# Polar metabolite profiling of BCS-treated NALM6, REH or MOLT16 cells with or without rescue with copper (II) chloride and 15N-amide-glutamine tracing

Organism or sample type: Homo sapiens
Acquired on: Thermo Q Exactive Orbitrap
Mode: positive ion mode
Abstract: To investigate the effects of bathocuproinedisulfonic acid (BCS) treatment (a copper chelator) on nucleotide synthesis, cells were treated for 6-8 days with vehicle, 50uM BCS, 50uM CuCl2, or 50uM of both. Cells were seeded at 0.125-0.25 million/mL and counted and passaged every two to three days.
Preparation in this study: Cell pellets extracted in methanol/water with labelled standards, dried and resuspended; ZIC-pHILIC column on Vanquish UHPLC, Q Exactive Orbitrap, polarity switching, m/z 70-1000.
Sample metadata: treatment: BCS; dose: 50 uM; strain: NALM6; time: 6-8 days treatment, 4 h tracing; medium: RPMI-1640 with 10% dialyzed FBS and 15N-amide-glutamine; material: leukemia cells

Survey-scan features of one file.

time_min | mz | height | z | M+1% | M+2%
5.47 | 336.108 | 6.9e4 | - | - | -
5.50 | 130.159 | 4.7e5 | - | - | -
5.50 | 140.082 | 3.9e5 | - | - | -
5.50 | 137.082 | 3.7e5 | - | - | -
5.50 | 112.087 | 3.3e5 | - | - | -
5.50 | 136.087 | 2.5e5 | - | - | -
5.50 | 73.076 | 2.3e5 | - | - | -
5.50 | 151.098 | 2.2e5 | - | - | -
5.50 | 179.093 | 2.1e5 | - | - | -
5.50 | 163.098 | 2.1e5 | - | - | -
5.50 | 97.076 | 2.1e5 | - | - | -
5.50 | 166.098 | 2.0e5 | - | - | -
5.50 | 154.098 | 1.7e5 | - | - | -
5.50 | 110.071 | 1.6e5 | - | - | -
5.50 | 122.071 | 1.4e5 | - | - | -
5.50 | 216.098 | 1.2e5 | - | - | -
5.50 | 126.066 | 9.8e4 | - | - | -
5.50 | 138.103 | 9.4e4 | - | - | -
5.50 | 84.056 | 7.7e4 | - | - | -
5.50 | 156.077 | 7.5e4 | - | - | -
5.50 | 307.266 | 6.1e4 | - | - | -
5.52 | 89.995 | 4.2e5 | - | - | -
5.52 | 211.071 | 2.6e5 | - | - | -
5.52 | 102.128 | 5.8e4 | - | - | -
5.55 | 145.134 | 6.1e4 | - | - | -
5.57 | 103.500 | 2.3e5 | - | - | -
5.57 | 350.985 | 1.0e5 | - | - | -
5.57 | 285.107 | 9.9e4 | - | - | -
5.57 | 266.087 | 9.6e4 | - | - | -
5.59 | 158.118 | 2.4e5 | - | - | -
5.59 | 129.056 | 2.1e5 | - | - | -
5.59 | 90.218 | 1.4e5 | - | - | -
5.59 | 90.220 | 9.2e4 | - | - | -
5.62 | 90.108 | 4.9e5 | - | - | -
5.62 | 413.967 | 4.4e5 | - | - | -
5.62 | 398.009 | 9.4e4 | - | - | -
5.62 | 90.217 | 7.8e4 | - | - | -
5.62 | 90.330 | 6.5e4 | - | - | -
5.64 | 414.033 | 8.4e5 | - | - | -
5.64 | 204.123 | 3.7e5 | - | - | -
5.64 | 396.978 | 2.4e5 | 1 | 26 | -
5.64 | 418.007 | 2.4e5 | - | - | -
5.67 | 810.035 | 2.7e5 | - | - | -
5.67 | 417.996 | 2.3e5 | 1 | 25 | -
5.67 | 184.006 | 1.7e5 | - | - | -
5.67 | 414.058 | 1.6e5 | - | - | -
5.67 | 413.781 | 1.2e5 | - | - | -
5.67 | 362.972 | 9.1e4 | - | - | -
5.67 | 272.041 | 6.7e4 | - | - | -
5.67 | 164.055 | 6.5e4 | - | - | -
5.67 | 91.054 | 6.4e4 | - | - | -
5.69 | 255.043 | 6.3e5 | - | - | -
5.69 | 72.044 | 8.5e4 | - | - | -
5.72 | 158.045 | 8.1e5 | - | - | -
5.72 | 309.125 | 9.5e4 | - | - | -
5.72 | 304.050 | 8.9e4 | - | - | -
5.74 | 353.115 | 7.1e5 | 1 | 21 | -
5.74 | 271.037 | 6.9e5 | - | - | -
5.74 | 132.096 | 1.3e5 | - | - | -
5.74 | 242.066 | 1.0e5 | - | - | -
5.74 | 403.004 | 9.9e4 | - | - | -
5.74 | 217.118 | 9.6e4 | - | - | -
5.74 | 272.075 | 8.3e4 | - | - | -
5.74 | 454.053 | 7.4e4 | - | - | -
5.76 | 431.092 | 4.1e5 | - | - | -
5.76 | 245.076 | 4.0e5 | - | - | -
5.76 | 398.975 | 2.8e5 | - | - | -
5.76 | 108.044 | 2.2e5 | - | - | -
5.76 | 304.065 | 1.5e5 | - | - | -
5.76 | 286.055 | 1.2e5 | - | - | -
5.76 | 217.097 | 8.7e4 | - | - | -
5.79 | 165.996 | 9.8e4 | - | - | -
5.79 | 667.008 | 9.2e4 | - | - | -
5.79 | 157.050 | 6.7e4 | - | - | -
5.79 | 764.985 | 5.9e4 | - | - | -
5.81 | 438.059 | 7.4e5 | 1 | 20 | -
5.81 | 697.015 | 1.8e5 | 1 | 32 | -
5.81 | 778.966 | 1.3e5 | 1 | 34 | -
5.81 | 529.078 | 1.2e5 | - | - | -
5.81 | 581.009 | 9.0e4 | - | - | -
5.81 | 159.048 | 7.5e4 | - | - | -
5.81 | 288.195 | 7.0e4 | - | - | -
5.81 | 290.268 | 6.7e4 | - | - | -
5.81 | 280.161 | 6.6e4 | - | - | -
5.81 | 243.049 | 6.2e4 | - | - | -
5.81 | 130.086 | 6.1e4 | - | - | -
5.84 | 285.070 | 2.6e5 | - | - | -
5.84 | 140.017 | 1.7e5 | - | - | -
5.84 | 526.022 | 1.4e5 | - | - | -
5.84 | 382.015 | 1.1e5 | - | - | -
5.84 | 90.547 | 1.0e5 | - | - | -
5.84 | 345.085 | 8.9e4 | - | - | -
5.84 | 246.060 | 6.7e4 | - | - | -
5.84 | 123.081 | 6.4e4 | - | - | -
5.84 | 283.077 | 6.3e4 | - | - | -
5.84 | 286.103 | 6.1e4 | - | - | -
5.86 | 138.116 | 5.4e5 | - | - | -
5.86 | 320.998 | 1.3e5 | - | - | -
5.86 | 381.990 | 1.0e5 | - | - | -
5.86 | 289.071 | 9.7e4 | - | - | -
5.86 | 760.954 | 9.5e4 | - | - | -
5.86 | 180.146 | 8.3e4 | - | - | -
5.86 | 204.100 | 7.6e4 | - | - | -
5.86 | 399.102 | 7.2e4 | - | - | -
5.86 | 332.999 | 6.7e4 | - | - | -
5.86 | 506.257 | 6.5e4 | - | - | -
5.86 | 305.096 | 6.3e4 | - | - | -
5.86 | 396.198 | 6.1e4 | - | - | -
5.88 | 162.076 | 5.4e5 | - | - | -
5.88 | 350.001 | 2.2e5 | - | - | -
5.88 | 173.129 | 1.1e5 | - | - | -
5.88 | 168.090 | 1.1e5 | - | - | -
5.88 | 198.149 | 6.6e4 | - | - | -
5.88 | 167.034 | 6.5e4 | - | - | -
5.88 | 142.086 | 5.9e4 | - | - | -
5.91 | 283.037 | 7.0e5 | 1 | 15 | -
5.91 | 353.004 | 2.0e5 | - | - | -
5.91 | 406.014 | 1.3e5 | - | - | -
5.91 | 91.107 | 1.1e5 | - | - | -
5.91 | 261.060 | 8.2e4 | - | - | -
5.91 | 426.022 | 6.9e4 | - | - | -
5.91 | 252.118 | 6.6e4 | - | - | -
5.91 | 211.169 | 6.3e4 | - | - | -
5.93 | 175.071 | 2.6e5 | - | - | -
5.93 | 302.988 | 1.6e5 | - | - | -
5.93 | 133.099 | 1.5e5 | - | - | -
5.93 | 150.001 | 1.3e5 | - | - | -
5.93 | 296.096 | 1.2e5 | - | - | -
5.93 | 787.599 | 1.2e5 | - | - | -
5.93 | 810.596 | 1.1e5 | 1 | 71 | -
5.93 | 191.028 | 1.1e5 | - | - | -
5.93 | 380.983 | 1.0e5 | - | - | -
5.93 | 679.004 | 9.3e4 | - | - | -
5.93 | 735.569 | 9.2e4 | - | - | -
5.93 | 703.569 | 8.7e4 | - | - | -
5.93 | 746.566 | 8.6e4 | - | - | -
5.93 | 567.061 | 8.2e4 | - | - | -
5.93 | 293.040 | 8.2e4 | - | - | -
5.93 | 361.123 | 7.0e4 | - | - | -
5.93 | 209.092 | 6.6e4 | - | - | -
5.96 | 338.033 | 4.1e5 | - | - | -
5.96 | 153.042 | 3.2e5 | - | - | -
5.96 | 284.068 | 3.0e5 | - | - | -
5.96 | 413.993 | 2.8e5 | - | - | -
5.96 | 339.025 | 2.4e5 | - | - | -
5.96 | 560.044 | 2.0e5 | - | - | -
5.96 | 103.050 | 1.9e5 | - | - | -
5.96 | 459.069 | 1.2e5 | - | - | -
5.96 | 122.006 | 1.1e5 | - | - | -
5.96 | 732.550 | 1.0e5 | - | - | -
5.96 | 139.114 | 9.0e4 | - | - | -
5.96 | 758.562 | 8.0e4 | - | - | -
5.96 | 445.175 | 5.8e4 | - | - | -
5.98 | 235.092 | 2.4e5 | - | - | -
5.98 | 269.076 | 1.0e5 | - | - | -
5.98 | 328.109 | 6.3e4 | - | - | -
6.01 | 319.019 | 7.8e5 | - | - | -
6.01 | 225.087 | 3.6e5 | - | - | -
6.01 | 352.015 | 3.1e5 | - | - | -
6.01 | 169.015 | 1.7e5 | - | - | -
6.01 | 142.123 | 9.0e4 | - | - | -
6.01 | 358.366 | 7.0e4 | - | - | -
6.01 | 232.100 | 6.9e4 | - | - | -
6.01 | 812.609 | 6.8e4 | - | - | -
6.01 | 140.071 | 6.3e4 | - | - | -
6.01 | 315.173 | 6.3e4 | - | - | -
6.01 | 147.081 | 6.1e4 | - | - | -
6.03 | 253.081 | 2.5e5 | 1 | 29 | -
6.03 | 245.193 | 7.4e4 | - | - | -
6.03 | 172.116 | 6.4e4 | - | - | -
6.05 | 277.102 | 1.6e5 | - | - | -
6.05 | 331.112 | 8.9e4 | - | - | -
6.05 | 203.055 | 7.6e4 | - | - | -
6.05 | 209.154 | 6.8e4 | - | - | -
6.05 | 336.325 | 6.8e4 | - | - | -
6.05 | 297.133 | 6.6e4 | - | - | -
6.05 | 722.506 | 6.5e4 | - | - | -
6.08 | 320.022 | 1.3e5 | - | - | -
6.08 | 90.547 | 9.3e4 | - | - | -
6.08 | 321.015 | 8.5e4 | - | - | -
6.08 | 256.175 | 8.5e4 | - | - | -
6.08 | 362.079 | 6.6e4 | - | - | -
6.10 | 335.014 | 4.7e5 | - | - | -
6.10 | 732.999 | 1.2e5 | - | - | -
6.10 | 170.007 | 1.0e5 | - | - | -
6.10 | 300.063 | 9.2e4 | - | - | -
6.13 | 101.071 | 5.5e5 | - | - | -
6.13 | 73.076 | 3.7e5 | - | - | -
6.13 | 97.076 | 3.5e5 | - | - | -
6.13 | 122.071 | 1.9e5 | - | - | -
6.13 | 281.139 | 8.6e4 | - | - | -
6.13 | 304.050 | 7.9e4 | - | - | -
6.13 | 275.069 | 7.0e4 | - | - | -
6.13 | 182.190 | 6.6e4 | - | - | -
6.13 | 466.906 | 6.5e4 | - | - | -
6.15 | 196.061 | 1.8e5 | - | - | -
6.15 | 299.122 | 1.2e5 | - | - | -
6.15 | 502.244 | 7.5e4 | - | - | -
6.15 | 120.069 | 6.1e4 | - | - | -
6.18 | 143.034 | 8.0e4 | - | - | -
6.18 | 123.040 | 6.8e4 | - | - | -
6.20 | 160.060 | 8.3e5 | 1 | 8 | -
6.20 | 135.028 | 1.8e5 | - | - | -
6.20 | 150.056 | 1.8e5 | - | - | -
6.20 | 144.081 | 1.1e5 | - | - | -
6.20 | 159.092 | 9.1e4 | - | - | -
6.20 | 107.065 | 8.6e4 | - | - | -
6.20 | 486.026 | 7.2e4 | - | - | -
6.20 | 384.294 | 7.2e4 | - | - | -
6.20 | 498.027 | 6.4e4 | - | - | -
6.20 | 681.477 | 5.9e4 | - | - | -
6.22 | 276.070 | 2.1e5 | - | - | -
6.22 | 146.060 | 1.7e5 | - | - | -
6.22 | 156.067 | 1.2e5 | - | - | -
6.22 | 210.061 | 1.2e5 | - | - | -
6.22 | 517.041 | 1.0e5 | - | - | -
6.22 | 150.052 | 8.0e4 | - | - | -
6.22 | 90.091 | 6.1e4 | - | - | -
6.25 | 189.087 | 8.2e5 | - | - | -
6.25 | 149.071 | 8.2e5 | - | - | -
6.25 | 348.993 | 8.1e5 | - | - | -
6.25 | 127.050 | 8.1e5 | - | - | -
6.25 | 180.087 | 8.0e5 | - | - | -
6.25 | 136.062 | 7.8e5 | - | - | -
6.25 | 176.093 | 7.7e5 | - | - | -
6.25 | 213.087 | 7.7e5 | - | - | -
6.25 | 130.159 | 7.4e5 | - | - | -
6.25 | 129.102 | 7.2e5 | - | - | -
6.25 | 247.092 | 7.0e5 | - | - | -
6.25 | 204.087 | 6.7e5 | - | - | -
6.25 | 335.104 | 6.7e5 | - | - | -
6.25 | 153.066 | 6.5e5 | - | - | -
6.25 | 398.975 | 6.5e5 | - | - | -
6.25 | 275.086 | 6.4e5 | - | - | -
6.25 | 166.071 | 6.3e5 | - | - | -
6.25 | 239.139 | 5.9e5 | - | - | -
6.25 | 195.077 | 5.9e5 | - | - | -
6.25 | 123.055 | 5.9e5 | - | - | -
6.25 | 245.113 | 5.7e5 | - | - | -
6.25 | 99.055 | 5.3e5 | - | - | -
6.25 | 156.066 | 5.1e5 | - | - | -
6.25 | 249.108 | 5.0e5 | - | - | -
6.25 | 86.060 | 4.9e5 | - | - | -
6.25 | 142.050 | 4.8e5 | - | - | -
6.25 | 159.113 | 4.8e5 | - | - | -
6.25 | 213.098 | 4.8e5 | - | - | -
6.25 | 399.248 | 4.7e5 | - | - | -
6.25 | 183.077 | 4.5e5 | - | - | -
6.25 | 150.066 | 4.4e5 | - | - | -
6.25 | 460.203 | 4.3e5 | - | - | -
6.25 | 382.999 | 4.2e5 | - | - | -
6.25 | 243.097 | 4.2e5 | - | - | -
6.25 | 393.287 | 4.1e5 | - | - | -
6.25 | 103.087 | 4.0e5 | - | - | -
6.25 | 89.071 | 4.0e5 | - | - | -
6.25 | 119.082 | 3.9e5 | - | - | -
6.25 | 227.103 | 3.8e5 | - | - | -
6.25 | 336.022 | 3.6e5 | - | - | -
6.25 | 346.977 | 3.6e5 | - | - | -
6.25 | 126.055 | 3.5e5 | - | - | -
6.25 | 343.112 | 3.5e5 | - | - | -
6.25 | 187.072 | 3.4e5 | - | - | -
6.25 | 123.092 | 3.4e5 | - | - | -
6.25 | 528.075 | 3.3e5 | - | - | -
6.25 | 199.072 | 3.3e5 | - | - | -
6.25 | 191.067 | 3.3e5 | - | - | -
6.25 | 169.061 | 3.3e5 | - | - | -
6.25 | 128.071 | 3.3e5 | - | - | -
6.25 | 149.060 | 3.0e5 | - | - | -
6.25 | 283.174 | 3.0e5 | - | - | -
6.25 | 170.118 | 3.0e5 | - | - | -
6.25 | 275.123 | 2.8e5 | - | - | -
6.25 | 130.061 | 2.7e5 | - | - | -
6.25 | 241.154 | 2.6e5 | - | - | -
6.25 | 300.200 | 2.5e5 | - | - | -
6.25 | 216.087 | 2.5e5 | - | - | -
6.25 | 259.092 | 2.5e5 | - | - | -
6.25 | 188.129 | 2.4e5 | - | - | -
6.25 | 219.057 | 2.4e5 | - | - | -
6.25 | 328.108 | 2.3e5 | - | - | -
6.25 | 157.072 | 2.3e5 | - | - | -
6.25 | 450.932 | 2.2e5 | - | - | -
6.25 | 229.081 | 2.1e5 | - | - | -
6.25 | 292.113 | 2.1e5 | - | - | -
6.25 | 477.949 | 2.0e5 | - | - | -
6.27 | 72.044 | 3.1e5 | - | - | -
6.27 | 548.011 | 2.3e5 | - | - | -
6.27 | 132.081 | 7.5e4 | - | - | -
6.27 | 445.107 | 7.5e4 | - | - | -
6.30 | 109.063 | 7.4e5 | - | - | -
6.30 | 158.068 | 7.0e5 | - | - | -
6.30 | 155.069 | 6.7e5 | - | - | -
6.30 | 113.023 | 6.0e5 | - | - | -
6.30 | 104.053 | 5.1e5 | - | - | -
6.30 | 152.054 | 4.2e5 | - | - | -
6.30 | 556.030 | 2.3e5 | - | - | -
6.30 | 131.034 | 1.1e5 | - | - | -
6.30 | 102.058 | 1.1e5 | - | - | -
6.30 | 102.058 | 9.3e4 | - | - | -
6.30 | 279.092 | 7.2e4 | - | - | -
6.30 | 185.165 | 6.1e4 | - | - | -
6.30 | 120.062 | 5.8e4 | - | - | -
6.32 | 516.037 | 4.6e5 | - | - | -
6.32 | 134.118 | 1.0e5 | - | - | -
6.35 | 319.064 | 6.4e5 | 1 | 16 | -
6.35 | 193.054 | 1.0e5 | - | - | -
6.35 | 151.058 | 7.8e4 | - | - | -
6.35 | 461.206 | 5.9e4 | - | - | -
6.37 | 103.058 | 5.6e5 | 1 | 10 | -
6.37 | 200.184 | 1.3e5 | - | - | -
6.37 | 89.997 | 9.2e4 | - | - | -
6.37 | 91.058 | 7.5e4 | - | - | -
6.37 | 283.091 | 6.8e4 | - | - | -
6.37 | 237.163 | 6.7e4 | - | - | -
6.42 | 164.067 | 6.9e4 | - | - | -
6.44 | 112.087 | 2.7e5 | - | - | -
6.44 | 459.974 | 1.6e5 | - | - | -
6.44 | 410.072 | 1.1e5 | - | - | -
6.44 | 122.071 | 8.3e4 | - | - | -
6.49 | 83.060 | 6.8e5 | - | - | -
6.52 | 691.990 | 9.1e4 | - | - | -
6.57 | 214.071 | 4.3e5 | - | - | -
6.59 | 212.055 | 3.3e5 | - | - | -
6.59 | 317.096 | 1.5e5 | - | - | -
6.59 | 177.088 | 1.5e5 | - | - | -
6.59 | 102.051 | 8.0e4 | - | - | -
6.59 | 194.045 | 7.4e4 | - | - | -
6.61 | 232.081 | 6.1e5 | - | - | -
6.61 | 232.094 | 1.2e5 | - | - | -
6.64 | 128.143 | 1.2e5 | - | - | -
6.64 | 258.060 | 6.7e4 | - | - | -
6.66 | 152.057 | 6.4e5 | - | - | -
6.66 | 318.128 | 3.8e5 | 1 | 13 | -
6.66 | 197.056 | 2.6e5 | - | - | -
6.66 | 817.930 | 2.3e5 | - | - | -
6.66 | 153.054 | 1.5e5 | - | - | -
6.66 | 380.089 | 1.0e5 | - | - | -
6.69 | 90.547 | 1.4e5 | - | - | -
6.69 | 218.066 | 1.4e5 | - | - | -
6.69 | 155.048 | 1.3e5 | - | - | -
6.69 | 436.930 | 1.1e5 | - | - | -
6.71 | 146.045 | 4.7e5 | - | - | -
6.71 | 435.937 | 1.2e5 | - | - | -
6.76 | 816.928 | 7.6e5 | - | - | -
6.76 | 830.903 | 1.2e5 | 1 | 43 | -
6.79 | 434.934 | 7.2e5 | - | - | -
6.79 | 385.068 | 8.3e4 | - | - | -
6.79 | 203.139 | 8.1e4 | - | - | -
6.79 | 818.926 | 7.7e4 | - | - | -
6.81 | 134.081 | 9.1e4 | - | - | -
6.81 | 147.077 | 6.0e4 | - | - | -
6.84 | 460.041 | 1.1e5 | - | - | -
6.86 | 129.102 | 3.5e5 | - | - | -
6.86 | 178.123 | 1.8e5 | - | - | -
6.86 | 345.085 | 9.4e4 | - | - | -
6.86 | 496.939 | 8.6e4 | - | - | -
6.86 | 341.046 | 7.6e4 | - | - | -
6.88 | 118.123 | 6.0e4 | - | - | -
6.91 | 130.086 | 8.3e4 | - | - | -
6.91 | 252.047 | 7.1e4 | - | - | -
6.91 | 150.113 | 6.2e4 | - | - | -
6.91 | 202.180 | 6.0e4 | - | - | -
6.93 | 836.907 | 5.6e5 | 1 | 37 | 26
6.93 | 102.128 | 1.7e5 | - | - | -
6.93 | 630.046 | 1.0e5 | - | - | -
6.93 | 300.068 | 9.7e4 | - | - | -
6.93 | 120.061 | 8.9e4 | - | - | -
6.93 | 602.001 | 6.3e4 | - | - | -
6.96 | 852.882 | 1.5e5 | 1 | 44 | 34
6.98 | 90.091 | 2.3e5 | - | - | -
6.98 | 349.122 | 6.1e4 | - | - | -
7.01 | 113.107 | 2.0e5 | - | - | -
7.01 | 461.358 | 1.9e5 | - | - | -
7.01 | 444.378 | 1.6e5 | - | - | -
7.01 | 397.143 | 1.3e5 | - | - | -
7.01 | 231.110 | 6.4e4 | - | - | -
7.01 | 302.015 | 6.1e4 | - | - | -
7.03 | 247.109 | 2.0e5 | - | - | -
7.06 | 120.070 | 1.7e5 | - | - | -
7.06 | 223.043 | 6.8e4 | - | - | -
7.06 | 337.103 | 6.2e4 | - | - | -
7.08 | 72.081 | 4.5e5 | - | - | -
7.08 | 224.039 | 2.7e5 | - | - | -
7.08 | 804.939 | 1.6e5 | 1 | 35 | -
7.08 | 721.503 | 1.6e5 | 1 | 55 | -
7.08 | 168.077 | 1.2e5 | - | - | -
7.08 | 146.062 | 1.1e5 | - | - | -
7.08 | 255.097 | 9.4e4 | - | - | -
7.08 | 413.140 | 6.5e4 | - | - | -
7.08 | 246.113 | 6.0e4 | - | - | -
7.08 | 338.088 | 5.9e4 | - | - | -
7.11 | 77.091 | 7.2e5 | - | - | -
7.11 | 103.039 | 4.3e5 | - | - | -
7.11 | 173.201 | 2.5e5 | - | - | -
7.11 | 220.094 | 2.0e5 | - | - | -
7.11 | 85.028 | 1.7e5 | - | - | -
7.11 | 132.095 | 1.7e5 | - | - | -
7.11 | 121.063 | 9.6e4 | - | - | -
7.11 | 456.916 | 8.9e4 | - | - | -
7.11 | 199.001 | 8.5e4 | - | - | -
